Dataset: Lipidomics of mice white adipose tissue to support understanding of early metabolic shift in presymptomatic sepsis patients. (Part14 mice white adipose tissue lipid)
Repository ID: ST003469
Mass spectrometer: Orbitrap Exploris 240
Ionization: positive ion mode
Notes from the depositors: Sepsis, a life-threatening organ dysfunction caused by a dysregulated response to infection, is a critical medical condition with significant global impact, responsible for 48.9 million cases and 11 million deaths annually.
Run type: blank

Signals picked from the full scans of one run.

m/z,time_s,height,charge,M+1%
754.692,919,6.8e4,-,-
768.708,920,2.0e5,-,-
740.713,920,7.9e4,-,-
639.659,920,5.4e4,-,-
791.591,920,5.8e4,-,-
789.482,920,5.5e4,-,-
865.529,920,5.2e4,-,-
762.562,921,6.3e4,-,-
782.581,921,5.8e4,-,-
1062.780,922,4.8e4,-,-
994.331,922,1.4e5,1,86
875.987,922,4.9e4,-,-
772.569,923,5.8e4,-,-
281.052,923,5.3e4,-,-
843.711,923,4.9e4,-,-
806.593,924,4.9e4,-,-
624.138,924,7.9e4,-,-
825.605,924,7.2e4,-,-
469.296,924,6.5e4,-,-
757.556,924,5.9e4,-,-
855.971,924,5.8e4,-,-
609.881,924,5.4e4,-,-
1169.342,925,1.7e5,-,-
1157.332,925,1.0e5,-,-
305.303,925,6.5e4,-,-
863.634,925,6.0e4,-,-
847.664,925,5.9e4,-,-
732.447,925,5.8e4,-,-
534.283,925,5.4e4,-,-
485.388,925,5.4e4,-,-
499.816,925,4.9e4,-,-
745.548,926,1.2e5,-,-
833.605,926,5.1e4,-,-
842.708,926,7.4e4,-,-
628.587,926,5.4e4,-,-
780.572,927,6.4e4,-,-
718.531,927,5.4e4,-,-
701.860,928,6.3e4,-,-
914.347,928,5.6e4,-,-
898.769,928,5.4e4,1,70
762.182,928,5.2e4,-,-
573.440,928,5.1e4,-,-
864.637,928,7.8e4,-,-
985.729,928,6.5e4,-,-
1484.449,928,5.7e4,1,122
726.661,928,5.5e4,-,-
782.580,928,5.4e4,-,-
734.529,928,5.2e4,-,-
680.693,929,9.1e4,1,58
1071.793,929,5.0e4,-,-
674.504,929,4.8e4,-,-
875.986,930,5.2e4,-,-
724.718,930,1.2e5,1,54
391.284,930,6.1e4,-,-
746.699,930,6.0e4,-,-
890.652,930,5.1e4,-,-
803.589,931,6.7e4,-,-
604.456,931,5.7e4,-,-
933.693,931,5.5e4,-,-
755.553,931,5.3e4,-,-
643.819,931,4.9e4,-,-
571.430,932,6.3e4,-,-
840.625,932,5.9e4,-,-
898.667,932,5.4e4,-,-
798.926,932,5.5e4,-,-
820.601,932,5.4e4,-,-
743.545,932,5.0e4,-,-
914.676,933,6.0e4,-,-
656.495,933,5.6e4,-,-
659.482,934,9.1e4,-,-
832.606,934,6.0e4,-,-
579.361,934,5.7e4,-,-
916.266,935,7.1e4,2,99
788.682,935,5.4e4,-,-
631.194,936,5.1e4,-,-
934.881,936,2.2e5,1,65
856.723,936,6.3e4,1,69
334.915,936,5.2e4,-,-
861.678,936,5.0e4,-,-
1068.349,937,1.5e5,1,90
585.444,937,6.2e4,-,-
636.980,937,5.8e4,-,-
791.588,938,7.5e4,-,-
956.707,938,5.2e4,-,-
875.986,938,5.1e4,-,-
1243.361,938,1.9e5,-,-
775.565,938,8.5e4,-,-
792.573,938,7.3e4,-,-
573.360,938,5.5e4,-,-
953.582,938,5.3e4,-,-
927.688,938,5.3e4,-,-
775.066,938,5.0e4,-,-
844.617,938,4.8e4,-,-
797.929,939,7.2e4,-,-
214.918,939,4.9e4,-,-
955.706,940,8.0e4,-,-
1013.749,940,6.8e4,-,-
224.063,940,4.8e4,-,-
911.665,940,8.4e4,-,-
933.694,940,6.9e4,-,-
835.616,940,5.3e4,-,-
894.662,940,5.1e4,-,-
972.718,940,4.9e4,-,-
543.842,941,7.6e4,-,-
782.582,941,6.0e4,-,-
279.159,941,5.0e4,-,-
780.571,941,4.8e4,-,-
836.622,941,9.1e4,-,-
738.733,941,8.0e4,-,-
694.707,941,6.5e4,-,-
767.561,941,6.3e4,-,-
1043.772,942,6.0e4,-,-
796.740,943,1.9e5,-,-
745.629,943,1.8e5,1,44
761.606,943,9.3e4,-,-
782.723,943,7.7e4,-,-
794.580,943,6.1e4,-,-
835.221,943,5.4e4,-,-
952.774,943,7.4e4,2,134
623.804,943,7.3e4,-,-
661.495,943,6.5e4,-,-
540.411,943,6.4e4,-,-
808.592,943,5.6e4,-,-
717.522,943,5.5e4,-,-
584.438,943,5.1e4,-,-
447.118,944,5.3e4,-,-
811.605,945,8.0e4,-,-
743.547,945,6.1e4,-,-
357.147,945,6.0e4,-,-
728.534,945,5.9e4,-,-
797.743,945,9.3e4,-,-
745.547,945,8.0e4,-,-
978.761,946,5.7e4,-,-
241.204,946,5.1e4,-,-
766.692,947,8.5e4,-,-
866.780,947,7.9e4,1,80
663.167,947,5.5e4,-,-
871.739,947,9.6e4,1,60
870.739,947,8.7e4,-,-
891.665,947,6.1e4,-,-
609.882,947,5.2e4,-,-
922.844,948,6.2e4,-,-
749.548,948,5.8e4,-,-
464.431,948,5.4e4,-,-
287.200,948,5.1e4,-,-
875.696,948,5.0e4,-,-
830.610,948,4.9e4,-,-
792.707,949,8.9e4,-,-
535.335,949,7.2e4,-,-
1043.272,949,5.5e4,-,-
631.895,949,5.1e4,-,-
571.429,949,6.9e4,-,-
797.664,949,6.2e4,-,-
846.838,949,6.1e4,-,-
914.347,949,5.9e4,-,-
869.649,949,5.8e4,-,-
1144.368,950,1.4e5,1,53
1142.369,950,8.0e4,-,-
636.981,950,7.8e4,-,-
919.927,950,7.1e4,-,-
776.573,950,6.6e4,-,-
818.591,950,4.9e4,-,-
1317.379,951,2.3e5,1,121
1143.369,951,1.1e5,-,-
1035.681,951,4.8e4,-,-
791.590,951,6.9e4,-,-
759.647,951,6.5e4,-,-
895.000,951,5.8e4,-,-
754.692,952,1.4e5,1,66
708.723,952,1.2e5,-,-
777.576,952,9.4e4,-,-
989.783,952,8.8e4,2,142
654.332,952,8.3e4,-,-
856.635,952,8.3e4,-,-
817.943,952,6.1e4,-,-
758.055,952,6.0e4,-,-
242.925,952,5.7e4,-,-
225.043,952,5.5e4,-,-
604.790,952,5.2e4,-,-
559.425,952,5.2e4,-,-
716.522,953,1.3e5,-,-
752.749,953,1.3e5,-,-
491.309,953,9.6e4,-,-
543.842,953,8.2e4,-,-
305.912,953,7.4e4,-,-
607.458,953,7.2e4,-,-
734.527,953,7.0e4,-,-
350.254,953,6.8e4,-,-
673.414,953,5.3e4,-,-
466.374,953,4.8e4,-,-
701.193,953,1.3e5,-,-
521.328,953,1.2e5,2,64
984.726,953,1.1e5,2,91
1040.632,953,9.1e4,-,-
513.322,953,9.1e4,-,-
772.566,953,8.6e4,-,-
406.121,953,8.4e4,-,-
748.309,953,8.2e4,-,-
735.537,953,7.9e4,-,-
864.635,953,7.4e4,-,-
